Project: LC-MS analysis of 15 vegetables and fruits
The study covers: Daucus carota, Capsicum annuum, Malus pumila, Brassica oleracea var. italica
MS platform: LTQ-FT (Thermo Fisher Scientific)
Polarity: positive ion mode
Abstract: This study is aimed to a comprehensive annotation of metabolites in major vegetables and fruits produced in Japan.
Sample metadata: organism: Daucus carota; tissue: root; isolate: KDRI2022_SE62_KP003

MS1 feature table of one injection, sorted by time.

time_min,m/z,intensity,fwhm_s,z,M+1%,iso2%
0.64,751.773,1.2e3,32,-,-,-
0.75,614.741,2.7e3,14,-,-,-
0.79,959.692,1.1e3,14,-,-,-
1.12,959.670,1.3e3,29,-,-,-
1.12,562.074,1.1e3,43,-,-,-
1.12,1105.036,9.7e2,26,-,-,-
1.18,839.168,1.2e3,47,-,-,-
1.18,847.063,9.0e2,38,-,-,-
1.25,748.639,1.7e3,20,-,-,-
1.38,748.646,1.6e3,21,-,-,-
1.66,562.954,1.1e3,59,-,-,-
1.66,847.068,9.9e2,9,-,-,-
1.68,967.410,1.3e3,14,-,-,-
1.77,967.421,1.4e3,19,-,-,-
1.89,650.045,1.4e3,26,-,-,-
1.89,749.423,7.1e2,16,-,-,-
2.01,748.644,1.9e3,41,-,-,-
2.01,959.689,1.1e3,18,-,-,-
2.13,964.835,1.7e3,16,-,-,-
2.13,751.772,1.2e3,18,-,-,-
2.13,562.072,9.1e2,46,-,-,-
2.18,614.741,2.7e3,145,-,-,-
2.61,650.061,1.5e3,26,-,-,-
2.72,843.101,1.9e3,74,-,-,-
2.84,967.413,1.6e3,20,-,-,-
2.92,750.206,2.4e3,45,-,-,-
2.96,959.679,1.1e3,41,-,-,-
3.00,670.711,1.0e3,100,-,-,-
3.05,748.644,1.8e3,15,-,-,-
3.05,562.951,9.7e2,33,-,-,-
3.13,751.778,1.1e3,22,-,-,-
3.22,612.648,2.2e3,91,-,-,-
3.22,650.054,1.4e3,22,-,-,-
3.34,959.686,1.1e3,22,-,-,-
3.38,613.943,2.0e3,7,-,-,-
3.38,847.073,7.7e2,17,-,-,-
3.41,671.966,2.0e3,80,-,-,-
3.57,967.416,1.2e3,28,-,-,-
3.66,613.692,1.4e3,25,-,-,-
3.79,846.070,1.0e3,39,-,-,-
4.10,750.207,2.4e3,52,-,-,-
4.17,650.063,1.5e3,9,-,-,-
4.22,959.674,1.0e3,20,-,-,-
4.22,839.174,8.9e2,31,-,-,-
4.29,964.830,1.8e3,108,-,-,-
4.29,650.080,1.4e3,15,-,-,-
4.32,673.223,3.4e3,106,-,-,-
4.50,671.967,1.8e3,11,-,-,-
4.54,613.971,2.2e3,28,-,-,-
4.63,1120.607,1.2e3,14,-,-,-
4.63,615.786,1.1e3,24,-,-,-
4.69,839.163,8.6e2,19,-,-,-
4.79,750.205,2.5e3,30,-,-,-
4.92,748.647,1.9e3,46,-,-,-
5.31,677.019,1.6e4,38,-,-,-
5.31,843.096,9.4e3,35,-,-,-
5.31,172.169,5.8e3,51,-,-,-
5.31,217.998,5.2e3,34,-,-,-
5.31,245.993,3.4e3,34,-,-,-
5.36,613.971,1.1e4,37,-,-,-
5.36,967.419,7.3e3,51,-,-,-
5.36,275.045,2.8e3,65,-,-,-
5.41,224.011,1.0e4,120,-,-,-
5.41,671.963,8.8e3,102,-,-,-
5.41,964.824,8.4e3,155,-,-,-
5.41,196.016,6.8e3,54,-,-,-
5.50,614.738,1.2e4,75,-,-,-
5.50,610.567,7.0e3,216,-,-,-
5.50,135.101,5.7e3,47,-,-,-
5.50,615.790,5.3e3,50,-,-,-
5.55,613.960,1.1e4,38,-,-,-
5.55,747.088,1.0e4,188,-,-,-
5.55,562.951,4.6e3,47,-,-,-
5.60,249.206,2.8e4,250,-,-,-
5.60,674.482,6.2e3,113,-,-,-
5.71,843.089,9.2e3,19,-,-,-
5.71,613.690,7.0e3,199,-,-,-
5.76,154.990,4.9e3,86,-,-,-
5.82,675.748,1.5e4,169,-,-,-
5.82,199.029,6.6e3,112,-,-,-
5.87,207.159,6.8e3,242,-,-,-
5.93,182.985,8.5e3,248,-,-,-
5.98,750.203,1.2e4,219,-,-,-
6.03,391.283,1.9e4,245,1,34,-
6.03,198.185,1.3e4,245,-,-,-
6.03,199.169,2.9e3,199,-,-,-
6.03,253.085,2.6e3,61,-,-,-
6.10,199.988,2.2e4,203,-,-,-
6.15,227.982,1.4e4,226,-,-,-
6.15,437.348,4.2e3,46,-,-,-
6.22,1120.623,4.5e3,21,-,-,-
6.22,305.268,4.5e3,212,-,-,-
6.22,176.013,4.4e3,205,-,-,-
6.22,273.257,3.4e3,48,-,-,-
6.27,562.950,5.2e3,35,-,-,-
6.32,266.232,5.7e3,197,-,-,-
6.38,751.765,4.4e3,111,-,-,-
6.38,322.294,2.5e3,18,-,-,-
6.43,437.342,4.5e3,58,-,-,-
6.43,277.965,3.7e3,87,-,-,-
